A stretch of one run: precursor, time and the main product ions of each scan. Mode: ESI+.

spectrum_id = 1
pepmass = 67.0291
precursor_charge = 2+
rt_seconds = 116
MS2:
(67.0291, 100)

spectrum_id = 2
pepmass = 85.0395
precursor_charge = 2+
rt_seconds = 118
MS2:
(57.0450, 1)
(58.0653, 1)
(68.0495, 2)
(85.0395, 100)

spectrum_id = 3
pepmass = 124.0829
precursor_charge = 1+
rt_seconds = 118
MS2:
(82.0525, 2)
(83.0559, 3)
(83.0602, 5)
(97.0759, 1)
(124.0868, 100)

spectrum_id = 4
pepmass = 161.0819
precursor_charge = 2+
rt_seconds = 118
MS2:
(68.0495, 34)
(79.0290, 31)
(93.0446, 50)
(95.0602, 14)
(96.0442, 14)
(119.0603, 13)
(120.0555, 89)
(121.0633, 28)
(134.0711, 19)
(161.0820, 100)

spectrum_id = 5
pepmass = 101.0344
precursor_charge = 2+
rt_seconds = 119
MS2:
(55.0545, 4)
(56.0497, 4)
(57.0701, 6)
(58.0290, 3)
(59.0606, 100)
(60.0446, 11)
(101.0345, 10)

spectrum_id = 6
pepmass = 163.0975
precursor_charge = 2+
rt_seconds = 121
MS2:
(54.0341, 88)
(57.0701, 13)
(81.0446, 87)
(82.0524, 11)
(89.0596, 12)
(122.0474, 12)
(122.0711, 68)
(123.0789, 11)
(136.0868, 17)
(163.0976, 100)

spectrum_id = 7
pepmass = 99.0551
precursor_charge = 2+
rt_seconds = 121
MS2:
(56.0497, 16)
(57.0450, 30)
(58.0290, 30)
(58.0654, 9)
(71.0603, 3)
(72.0444, 23)
(81.0698, 6)
(82.0480, 6)
(82.0650, 23)
(99.0552, 100)

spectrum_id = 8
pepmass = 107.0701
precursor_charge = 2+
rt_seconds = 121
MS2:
(66.0339, 100)
(89.0595, 3)

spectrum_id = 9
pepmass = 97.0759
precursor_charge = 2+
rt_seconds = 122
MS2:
(55.0545, 2)
(56.0133, 5)
(56.0497, 22)
(57.0575, 3)
(68.0495, 3)
(69.0447, 2)
(70.0651, 7)
(80.0494, 10)
(82.0524, 6)
(97.0759, 100)

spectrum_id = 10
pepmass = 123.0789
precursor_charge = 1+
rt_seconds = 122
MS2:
(82.0525, 100)
(123.0789, 4)

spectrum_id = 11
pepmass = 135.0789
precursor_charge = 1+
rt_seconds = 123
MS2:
(68.0370, 9)
(93.0447, 55)
(94.0525, 100)
(135.0790, 71)

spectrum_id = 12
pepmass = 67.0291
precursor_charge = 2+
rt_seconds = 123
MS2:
(67.0292, 100)

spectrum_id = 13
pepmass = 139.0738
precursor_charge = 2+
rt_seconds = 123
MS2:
(56.0497, 6)
(57.0212, 19)
(58.0290, 10)
(81.0446, 8)
(98.0474, 100)
(98.0712, 10)
(99.0426, 7)
(112.0504, 7)
(122.0712, 12)
(139.0741, 15)

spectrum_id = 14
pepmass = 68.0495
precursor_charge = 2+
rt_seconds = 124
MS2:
(68.0262, 12)
(68.0325, 49)
(68.0495, 100)

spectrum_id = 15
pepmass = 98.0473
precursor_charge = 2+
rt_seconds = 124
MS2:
(54.0341, 26)
(56.0372, 25)
(56.0497, 3)
(57.0212, 17)
(57.0450, 42)
(71.0604, 8)
(81.0447, 100)
(98.0474, 59)

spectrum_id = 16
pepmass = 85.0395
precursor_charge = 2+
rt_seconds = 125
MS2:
(58.0653, 1)
(67.0542, 1)
(68.0495, 1)
(85.0396, 100)

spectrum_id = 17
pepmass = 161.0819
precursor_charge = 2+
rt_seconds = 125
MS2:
(68.0495, 34)
(79.0290, 26)
(93.0447, 53)
(95.0603, 15)
(96.0443, 15)
(119.0603, 14)
(120.0555, 92)
(121.0634, 31)
(134.0711, 19)
(161.0820, 100)

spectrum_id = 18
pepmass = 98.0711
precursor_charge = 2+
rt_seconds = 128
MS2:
(54.0341, 13)
(56.0372, 10)
(56.0497, 2)
(57.0212, 6)
(57.0450, 22)
(71.0604, 4)
(81.0447, 48)
(98.0712, 100)

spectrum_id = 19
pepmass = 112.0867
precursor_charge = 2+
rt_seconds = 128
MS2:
(55.0181, 4)
(59.0606, 3)
(68.0495, 4)
(70.0526, 87)
(71.0365, 84)
(71.0603, 14)
(85.0760, 5)
(95.0603, 6)
(112.0868, 100)

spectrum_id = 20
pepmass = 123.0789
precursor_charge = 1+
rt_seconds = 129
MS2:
(82.0525, 100)
(123.0789, 4)

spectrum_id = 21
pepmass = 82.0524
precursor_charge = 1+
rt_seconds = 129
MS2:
(54.0341, 26)
(55.0374, 26)
(67.0292, 12)
(82.0524, 100)

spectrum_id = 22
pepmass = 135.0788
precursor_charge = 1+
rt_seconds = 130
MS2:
(68.0369, 9)
(93.0447, 58)
(94.0525, 100)
(135.0790, 80)

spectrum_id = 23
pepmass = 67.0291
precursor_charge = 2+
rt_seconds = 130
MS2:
(67.0291, 100)

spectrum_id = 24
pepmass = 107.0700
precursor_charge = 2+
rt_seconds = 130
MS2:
(66.0339, 100)
(89.0596, 4)

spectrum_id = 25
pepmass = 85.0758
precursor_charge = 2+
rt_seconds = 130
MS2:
(57.0450, 10)
(58.0653, 11)
(68.0495, 48)
(85.0759, 100)

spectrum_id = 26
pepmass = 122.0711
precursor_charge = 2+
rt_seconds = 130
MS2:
(54.0341, 9)
(58.0290, 1)
(67.0291, 2)
(68.0495, 2)
(81.0209, 5)
(81.0446, 16)
(82.0525, 11)
(95.0603, 14)
(105.0447, 1)
(122.0711, 100)

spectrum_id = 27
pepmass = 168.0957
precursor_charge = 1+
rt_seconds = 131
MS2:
(125.0821, 43)
(126.0792, 25)
(126.0854, 100)
(168.0961, 13)

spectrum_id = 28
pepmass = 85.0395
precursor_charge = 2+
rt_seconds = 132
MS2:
(56.0497, 1)
(57.0450, 1)
(68.0495, 3)
(85.0396, 100)

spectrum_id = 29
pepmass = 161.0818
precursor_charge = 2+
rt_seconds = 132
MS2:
(68.0495, 30)
(79.0290, 22)
(93.0446, 45)
(95.0602, 13)
(96.0443, 15)
(119.0603, 14)
(120.0555, 84)
(121.0633, 29)
(134.0712, 17)
(161.0820, 100)

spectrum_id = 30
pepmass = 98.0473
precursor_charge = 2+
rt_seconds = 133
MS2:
(54.0341, 29)
(56.0372, 27)
(56.0498, 4)
(57.0212, 16)
(57.0450, 44)
(71.0604, 8)
(81.0447, 100)
(98.0474, 54)

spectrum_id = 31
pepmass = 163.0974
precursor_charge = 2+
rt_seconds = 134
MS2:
(54.0341, 65)
(57.0701, 11)
(81.0446, 65)
(82.0524, 7)
(89.0596, 9)
(122.0473, 12)
(122.0711, 59)
(123.0789, 8)
(136.0868, 14)
(163.0976, 100)

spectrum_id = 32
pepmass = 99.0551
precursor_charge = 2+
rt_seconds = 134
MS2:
(56.0497, 16)
(57.0449, 33)
(58.0289, 29)
(58.0654, 8)
(71.0603, 3)
(72.0443, 20)
(81.0698, 7)
(82.0479, 7)
(82.0650, 29)
(99.0552, 100)

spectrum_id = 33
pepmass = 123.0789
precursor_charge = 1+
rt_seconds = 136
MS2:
(82.0524, 100)
(123.0789, 6)

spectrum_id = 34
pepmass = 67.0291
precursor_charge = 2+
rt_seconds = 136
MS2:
(67.0291, 100)

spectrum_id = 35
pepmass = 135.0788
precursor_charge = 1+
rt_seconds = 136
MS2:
(68.0369, 10)
(93.0446, 58)
(94.0524, 100)
(135.0789, 74)

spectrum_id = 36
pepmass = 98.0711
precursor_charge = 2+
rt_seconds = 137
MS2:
(54.0341, 13)
(56.0372, 11)
(56.0497, 2)
(57.0211, 8)
(57.0450, 21)
(71.0603, 4)
(81.0446, 52)
(98.0712, 100)

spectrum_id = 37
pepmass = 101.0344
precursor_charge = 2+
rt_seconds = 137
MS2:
(55.0545, 3)
(56.0497, 3)
(57.0701, 6)
(59.0606, 100)
(60.0446, 12)
(101.0345, 10)

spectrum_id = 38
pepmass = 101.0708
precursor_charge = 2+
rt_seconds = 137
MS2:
(55.0545, 4)
(56.0497, 4)
(57.0701, 8)
(58.0290, 3)
(59.0606, 100)
(60.0446, 13)
(101.0709, 12)

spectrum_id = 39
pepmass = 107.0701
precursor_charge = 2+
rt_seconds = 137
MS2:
(66.0339, 100)
(89.0596, 4)

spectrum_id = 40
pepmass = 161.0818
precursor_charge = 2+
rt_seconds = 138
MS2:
(68.0495, 35)
(79.0290, 32)
(93.0446, 53)
(95.0603, 13)
(96.0443, 15)
(119.0603, 16)
(120.0555, 94)
(121.0633, 29)
(134.0711, 16)
(161.0820, 100)

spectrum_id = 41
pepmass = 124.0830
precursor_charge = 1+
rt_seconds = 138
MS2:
(82.0525, 2)
(83.0495, 1)
(83.0558, 4)
(83.0602, 5)
(124.0868, 100)

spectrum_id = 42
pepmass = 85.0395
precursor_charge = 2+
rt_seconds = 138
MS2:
(57.0449, 1)
(58.0653, 1)
(68.0495, 3)
(85.0395, 100)

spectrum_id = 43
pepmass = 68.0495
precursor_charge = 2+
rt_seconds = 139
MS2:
(68.0262, 13)
(68.0325, 59)
(68.0495, 100)

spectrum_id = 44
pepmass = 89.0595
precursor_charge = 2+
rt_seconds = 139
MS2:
(51.4080, 4)
(72.0444, 18)
(76.4173, 4)
(77.6471, 4)
(83.7146, 4)
(89.0596, 100)
(102.0109, 4)
(102.0912, 4)
(102.8448, 5)
(106.2263, 4)

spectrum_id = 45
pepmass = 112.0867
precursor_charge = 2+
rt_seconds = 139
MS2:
(55.0181, 2)
(59.0606, 3)
(68.0495, 3)
(70.0525, 50)
(70.0651, 6)
(71.0365, 50)
(71.0603, 13)
(85.0759, 4)
(95.0602, 6)
(112.0868, 100)

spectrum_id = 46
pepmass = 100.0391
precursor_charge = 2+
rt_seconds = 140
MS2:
(56.0497, 13)
(57.0449, 27)
(58.0402, 24)
(58.0528, 99)
(59.0606, 40)
(72.0681, 100)
(83.0239, 34)
(83.0602, 30)
(85.0395, 15)
(100.0392, 52)

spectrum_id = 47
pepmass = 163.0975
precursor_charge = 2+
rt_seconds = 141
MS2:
(54.0341, 68)
(57.0701, 12)
(81.0446, 74)
(82.0525, 9)
(89.0596, 9)
(122.0474, 10)
(122.0711, 59)
(123.0790, 10)
(136.0868, 13)
(163.0976, 100)

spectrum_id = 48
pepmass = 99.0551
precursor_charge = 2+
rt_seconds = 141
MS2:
(56.0497, 18)
(57.0450, 28)
(58.0289, 31)
(58.0653, 9)
(71.0603, 2)
(72.0443, 18)
(81.0698, 9)
(82.0480, 9)
(82.0650, 24)
(99.0552, 100)

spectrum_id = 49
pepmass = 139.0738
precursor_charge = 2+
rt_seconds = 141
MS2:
(56.0497, 5)
(57.0212, 17)
(58.0290, 10)
(68.9972, 5)
(81.0446, 9)
(97.0760, 7)
(98.0474, 100)
(98.0712, 14)
(122.0711, 14)
(139.0740, 15)

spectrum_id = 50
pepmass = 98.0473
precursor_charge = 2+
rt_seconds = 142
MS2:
(54.0341, 25)
(56.0371, 26)
(56.0497, 4)
(57.0211, 13)
(57.0449, 42)
(71.0603, 8)
(81.0446, 100)
(98.0473, 41)

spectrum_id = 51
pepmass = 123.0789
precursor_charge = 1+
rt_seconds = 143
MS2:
(82.0525, 100)
(123.0789, 5)

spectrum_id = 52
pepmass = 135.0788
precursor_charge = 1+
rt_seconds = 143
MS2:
(68.0369, 10)
(93.0447, 56)
(94.0525, 100)
(135.0790, 76)

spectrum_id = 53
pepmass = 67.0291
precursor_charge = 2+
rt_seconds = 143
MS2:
(67.0291, 100)

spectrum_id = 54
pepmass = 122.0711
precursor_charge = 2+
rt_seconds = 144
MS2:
(54.0341, 8)
(58.0290, 1)
(67.0291, 2)
(68.0495, 2)
(81.0209, 6)
(81.0447, 16)
(82.0525, 10)
(95.0603, 13)
(105.0446, 1)
(122.0712, 100)

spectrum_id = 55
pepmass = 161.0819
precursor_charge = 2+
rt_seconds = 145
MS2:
(68.0495, 31)
(79.0290, 26)
(93.0447, 47)
(95.0603, 13)
(96.0443, 14)
(119.0603, 12)
(120.0555, 85)
(121.0633, 29)
(134.0711, 17)
(161.0820, 100)

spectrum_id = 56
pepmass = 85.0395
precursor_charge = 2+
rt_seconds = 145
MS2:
(57.0450, 1)
(58.0654, 1)
(68.0495, 2)
(85.0396, 100)

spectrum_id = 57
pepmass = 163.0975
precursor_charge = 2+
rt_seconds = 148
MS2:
(54.0341, 53)
(57.0701, 10)
(81.0446, 51)
(82.0525, 6)
(89.0596, 9)
(122.0473, 8)
(122.0711, 45)
(123.0789, 8)
(136.0868, 14)
(163.0976, 100)

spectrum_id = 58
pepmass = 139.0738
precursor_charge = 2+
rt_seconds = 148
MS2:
(57.0211, 21)
(57.0450, 6)
(58.0290, 10)
(68.9971, 6)
(81.0446, 8)
(97.0760, 6)
(98.0474, 100)
(98.0712, 10)
(122.0711, 14)
(139.0740, 15)

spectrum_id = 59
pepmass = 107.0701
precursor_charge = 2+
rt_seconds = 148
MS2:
(56.0497, 3)
(66.0339, 100)
(89.0596, 3)

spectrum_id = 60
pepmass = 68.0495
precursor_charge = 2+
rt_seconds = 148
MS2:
(68.0262, 13)
(68.0325, 54)
(68.0495, 100)

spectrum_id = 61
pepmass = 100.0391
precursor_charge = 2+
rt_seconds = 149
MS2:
(56.0497, 23)
(57.0450, 44)
(58.0402, 55)
(58.0528, 100)
(58.0653, 15)
(59.0606, 52)
(72.0682, 96)
(83.0239, 50)
(83.0603, 62)
(100.0392, 68)

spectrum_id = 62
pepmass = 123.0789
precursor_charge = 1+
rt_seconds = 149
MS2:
(82.0525, 100)
(123.0789, 5)

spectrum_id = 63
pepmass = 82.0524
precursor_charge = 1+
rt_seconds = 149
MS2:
(54.0341, 12)
(54.9271, 7)
(55.0374, 20)
(67.0291, 12)
(77.9911, 8)
(82.0524, 100)

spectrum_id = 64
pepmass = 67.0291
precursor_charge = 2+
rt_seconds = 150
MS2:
(67.0291, 100)

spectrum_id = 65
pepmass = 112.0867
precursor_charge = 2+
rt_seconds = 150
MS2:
(55.0181, 6)
(70.0287, 3)
(70.0525, 100)
(71.0365, 97)
(71.0603, 11)
(85.0759, 4)
(95.0603, 5)
(112.0867, 85)

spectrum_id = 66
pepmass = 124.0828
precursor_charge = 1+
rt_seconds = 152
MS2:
(82.0525, 43)
(83.0239, 13)
(83.0559, 56)
(83.0602, 100)

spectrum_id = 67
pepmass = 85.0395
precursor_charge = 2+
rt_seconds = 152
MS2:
(56.0497, 1)
(58.0653, 1)
(68.0495, 3)
(85.0395, 100)

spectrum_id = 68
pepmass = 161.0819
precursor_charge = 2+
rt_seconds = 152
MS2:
(68.0495, 33)
(79.0290, 29)
(93.0446, 50)
(95.0603, 14)
(96.0443, 14)
(119.0603, 12)
(120.0555, 91)
(121.0633, 29)
(134.0711, 17)
(161.0820, 100)

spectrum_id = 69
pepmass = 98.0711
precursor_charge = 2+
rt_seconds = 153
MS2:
(54.0341, 14)
(56.0371, 11)
(56.0497, 2)
(57.0211, 8)
(57.0450, 24)
(71.0603, 5)
(81.0446, 55)
(98.0711, 100)

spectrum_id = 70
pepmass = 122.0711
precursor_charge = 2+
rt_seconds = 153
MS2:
(54.0341, 9)
(58.0289, 1)
(67.0291, 2)
(68.0495, 2)
(81.0208, 7)
(81.0446, 18)
(82.0524, 11)
(95.0603, 14)
(105.0445, 1)
(122.0711, 100)

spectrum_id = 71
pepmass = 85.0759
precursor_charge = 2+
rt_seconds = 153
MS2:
(57.0449, 10)
(58.0654, 13)
(68.0495, 45)
(85.0759, 100)

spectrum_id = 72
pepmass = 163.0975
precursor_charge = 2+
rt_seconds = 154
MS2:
(54.0341, 56)
(57.0701, 9)
(81.0447, 61)
(82.0525, 7)
(89.0596, 8)
(122.0475, 7)
(122.0712, 49)
(123.0790, 9)
(136.0869, 12)
(163.0977, 100)

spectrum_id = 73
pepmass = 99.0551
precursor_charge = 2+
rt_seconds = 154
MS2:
(56.0497, 17)
(57.0450, 34)
(58.0290, 27)
(58.0654, 11)
(71.0603, 3)
(72.0443, 22)
(81.0698, 6)
(82.0480, 8)
(82.0650, 24)
(99.0552, 100)

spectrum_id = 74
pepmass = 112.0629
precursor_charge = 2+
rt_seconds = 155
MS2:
(54.0341, 4)
(55.0181, 5)
(59.0606, 5)
(68.0495, 5)
(70.0526, 100)
(71.0365, 94)
(71.0604, 19)
(85.0759, 6)
(95.0603, 10)
(112.0630, 29)

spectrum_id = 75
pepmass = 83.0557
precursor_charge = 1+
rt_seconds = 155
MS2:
(55.0545, 6)
(56.0497, 100)

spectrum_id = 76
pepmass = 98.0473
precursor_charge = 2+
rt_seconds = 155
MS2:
(54.0341, 27)
(56.0372, 18)
(56.0497, 4)
(57.0212, 13)
(57.0450, 40)
(71.0603, 7)
(81.0447, 100)
(98.0474, 45)

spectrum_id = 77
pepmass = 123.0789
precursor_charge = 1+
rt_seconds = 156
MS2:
(82.0525, 100)
(123.0790, 4)

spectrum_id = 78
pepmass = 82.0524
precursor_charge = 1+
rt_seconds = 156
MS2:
(54.0341, 14)
(55.0375, 31)
(67.0291, 6)
(82.0525, 100)

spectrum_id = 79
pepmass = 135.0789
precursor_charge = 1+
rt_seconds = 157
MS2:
(68.0369, 11)
(93.0447, 59)
(94.0525, 100)
(135.0790, 72)

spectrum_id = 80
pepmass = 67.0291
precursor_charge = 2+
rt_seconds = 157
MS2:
(67.0291, 100)

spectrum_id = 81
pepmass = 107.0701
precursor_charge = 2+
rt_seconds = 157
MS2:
(66.0339, 100)

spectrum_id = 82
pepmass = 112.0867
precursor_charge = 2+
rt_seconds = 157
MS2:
(55.0181, 3)
(59.0606, 3)
(68.0495, 3)
(70.0526, 57)
(70.0651, 7)
(71.0365, 56)
(71.0603, 13)
(85.0759, 5)
(95.0603, 6)
(112.0868, 100)

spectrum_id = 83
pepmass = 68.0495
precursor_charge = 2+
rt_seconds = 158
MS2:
(68.0261, 11)
(68.0325, 50)
(68.0495, 100)

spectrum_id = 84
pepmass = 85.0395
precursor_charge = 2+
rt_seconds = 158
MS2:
(57.0450, 1)
(58.0653, 1)
(68.0496, 3)
(85.0396, 100)

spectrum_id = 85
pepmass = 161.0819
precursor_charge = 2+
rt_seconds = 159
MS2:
(68.0495, 35)
(79.0290, 31)
(93.0447, 53)
(95.0603, 12)
(96.0443, 15)
(119.0603, 13)
(120.0555, 90)
(121.0633, 29)
(134.0711, 18)
(161.0820, 100)

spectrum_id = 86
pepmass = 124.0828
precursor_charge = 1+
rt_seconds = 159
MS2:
(82.0525, 45)
(83.0558, 73)
(83.0602, 100)

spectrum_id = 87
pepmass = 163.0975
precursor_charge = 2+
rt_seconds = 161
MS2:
(54.0341, 57)
(57.0701, 10)
(81.0446, 56)
(82.0525, 6)
(89.0596, 10)
(122.0473, 10)
(122.0711, 49)
(123.0790, 8)
(136.0869, 15)
(163.0976, 100)

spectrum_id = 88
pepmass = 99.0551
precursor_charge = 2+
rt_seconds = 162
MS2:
(56.0497, 12)
(57.0450, 33)
(58.0290, 32)
(58.0653, 8)
(71.0603, 3)
(72.0443, 21)
(81.0698, 6)
(82.0480, 8)
(82.0650, 19)
(99.0552, 100)

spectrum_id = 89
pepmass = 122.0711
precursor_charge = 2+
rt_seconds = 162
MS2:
(54.0341, 8)
(58.0290, 1)
(67.0291, 2)
(68.0495, 2)
(81.0208, 5)
(81.0446, 16)
(82.0524, 10)
(95.0603, 13)
(105.0446, 1)
(122.0711, 100)

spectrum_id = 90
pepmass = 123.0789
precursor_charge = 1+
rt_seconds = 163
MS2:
(82.0525, 100)
(123.0790, 5)

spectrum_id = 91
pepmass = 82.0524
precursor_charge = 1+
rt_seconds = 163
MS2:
(52.9970, 5)
(54.0341, 11)
(55.0374, 14)
(60.9207, 6)
(67.0290, 10)
(82.0525, 100)

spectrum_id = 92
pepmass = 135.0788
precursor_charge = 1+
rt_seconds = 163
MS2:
(68.0369, 10)
(93.0447, 57)
(94.0525, 100)
(135.0790, 75)

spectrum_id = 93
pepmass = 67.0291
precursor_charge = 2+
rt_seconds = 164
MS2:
(67.0291, 100)

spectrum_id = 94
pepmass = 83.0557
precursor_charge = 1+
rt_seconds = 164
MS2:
(55.0545, 6)
(56.0497, 100)

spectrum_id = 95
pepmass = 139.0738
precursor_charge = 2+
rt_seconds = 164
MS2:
(57.0212, 24)
(58.0290, 11)
(68.9971, 7)
(81.0447, 13)
(97.0759, 7)
(98.0474, 100)
(98.0712, 17)
(99.0426, 9)
(122.0712, 18)
(139.0739, 17)

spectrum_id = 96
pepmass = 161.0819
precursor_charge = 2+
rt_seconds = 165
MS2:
(68.0495, 30)
(79.0290, 25)
(93.0447, 45)
(95.0603, 12)
(96.0443, 14)
(119.0603, 11)
(120.0555, 78)
(121.0633, 27)
(134.0712, 16)
(161.0820, 100)

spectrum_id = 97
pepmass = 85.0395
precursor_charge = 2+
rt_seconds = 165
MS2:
(57.0449, 1)
(58.0653, 1)
(68.0495, 2)
(85.0396, 100)

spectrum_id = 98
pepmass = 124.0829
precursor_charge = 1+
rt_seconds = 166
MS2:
(82.0525, 2)
(83.0559, 4)
(83.0603, 4)
(124.0869, 100)

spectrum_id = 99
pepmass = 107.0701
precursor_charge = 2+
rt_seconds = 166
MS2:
(66.0339, 100)

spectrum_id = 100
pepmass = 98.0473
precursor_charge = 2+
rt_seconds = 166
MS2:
(54.0341, 28)
(56.0372, 21)
(56.0497, 4)
(57.0212, 14)
(57.0450, 44)
(71.0604, 9)
(81.0446, 100)
(98.0474, 41)

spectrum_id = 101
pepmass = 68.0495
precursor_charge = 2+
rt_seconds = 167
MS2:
(68.0261, 13)
(68.0325, 60)
(68.0495, 100)

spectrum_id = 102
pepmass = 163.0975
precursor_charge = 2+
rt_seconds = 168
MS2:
(54.0341, 64)
(57.0701, 9)
(81.0446, 57)
(82.0525, 7)
(89.0596, 8)
(122.0474, 6)
(122.0711, 49)
(123.0790, 8)
(136.0868, 12)
(163.0976, 100)

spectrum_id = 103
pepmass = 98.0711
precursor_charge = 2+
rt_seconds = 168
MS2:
(54.0341, 13)
(56.0371, 9)
(56.0497, 2)
(57.0211, 5)
(57.0449, 20)
(71.0603, 3)
(81.0446, 52)
(98.0711, 100)

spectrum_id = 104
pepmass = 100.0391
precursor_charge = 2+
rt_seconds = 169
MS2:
(56.0498, 24)
(57.0450, 44)
(58.0290, 20)
(58.0402, 34)
(58.0528, 96)
(59.0606, 52)
(72.0682, 100)
(83.0239, 48)
(83.0603, 58)
(100.0392, 54)

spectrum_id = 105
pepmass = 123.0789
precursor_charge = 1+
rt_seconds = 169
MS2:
(82.0525, 100)
(123.0789, 5)

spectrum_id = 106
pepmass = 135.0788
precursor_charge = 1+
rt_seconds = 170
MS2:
(68.0369, 10)
(93.0446, 59)
(94.0524, 100)
(135.0789, 72)

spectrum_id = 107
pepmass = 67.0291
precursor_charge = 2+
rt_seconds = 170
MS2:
(67.0291, 100)

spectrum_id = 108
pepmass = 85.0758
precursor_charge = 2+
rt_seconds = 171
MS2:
(57.0449, 11)
(68.0495, 43)
(85.0759, 100)

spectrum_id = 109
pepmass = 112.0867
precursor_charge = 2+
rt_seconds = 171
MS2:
(55.0181, 4)
(59.0606, 3)
(68.0495, 2)
(70.0287, 2)
(70.0526, 67)
(71.0365, 62)
(71.0603, 11)
(85.0759, 4)
(95.0603, 6)
(112.0868, 100)

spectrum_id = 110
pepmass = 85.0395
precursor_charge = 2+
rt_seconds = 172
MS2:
(57.0449, 1)
(58.0653, 1)
(68.0495, 4)
(85.0396, 100)

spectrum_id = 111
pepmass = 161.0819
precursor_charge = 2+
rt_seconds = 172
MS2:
(68.0495, 32)
(79.0290, 28)
(93.0446, 50)
(95.0602, 13)
(96.0442, 14)
(119.0603, 12)
(120.0555, 92)
(121.0633, 30)
(134.0711, 16)
(161.0820, 100)

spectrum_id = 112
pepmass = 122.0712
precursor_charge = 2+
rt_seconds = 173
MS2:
(54.0341, 7)
(58.0290, 1)
(67.0291, 2)
(68.0495, 2)
(81.0209, 6)
(81.0446, 16)
(82.0524, 10)
(95.0603, 15)
(105.0447, 1)
(122.0711, 100)

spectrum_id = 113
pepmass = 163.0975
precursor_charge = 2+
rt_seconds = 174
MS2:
(54.0341, 83)
(57.0701, 14)
(81.0446, 79)
(82.0525, 11)
(89.0596, 15)
(122.0474, 9)
(122.0711, 65)
(123.0789, 9)
(136.0869, 17)
(163.0977, 100)

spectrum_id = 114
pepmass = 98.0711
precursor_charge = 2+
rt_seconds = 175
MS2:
(54.0341, 15)
(56.0371, 11)
(56.0497, 2)
(57.0211, 7)
(57.0450, 21)
(71.0603, 5)
(81.0446, 55)
(98.0712, 100)

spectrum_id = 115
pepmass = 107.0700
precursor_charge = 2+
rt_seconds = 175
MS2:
(66.0339, 100)
(89.0596, 3)

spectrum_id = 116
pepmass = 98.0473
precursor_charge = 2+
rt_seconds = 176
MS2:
(54.0341, 26)
(56.0372, 24)
(56.0497, 4)
(57.0211, 15)
(57.0450, 43)
(71.0603, 9)
(81.0446, 100)
(98.0474, 47)

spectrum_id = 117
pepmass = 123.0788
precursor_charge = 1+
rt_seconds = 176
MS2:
(82.0525, 100)
(123.0789, 4)

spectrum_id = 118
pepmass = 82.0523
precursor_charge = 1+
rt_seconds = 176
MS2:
(54.0341, 27)
(55.0374, 29)
(61.9197, 5)
(67.0292, 7)
(82.0525, 100)

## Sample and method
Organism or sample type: Mus musculus
Instrument: Thermo Exactive Plus Orbitrap
Sample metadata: time: 9 h; method: HILIC, positive mode; treatment: cystine starvation plus LPS; genotype: wild type; material: bone marrow-derived macrophages; chromatography: HILIC; XBridge BEH Amide (150 x 2.1mm, 2.5um)
Study: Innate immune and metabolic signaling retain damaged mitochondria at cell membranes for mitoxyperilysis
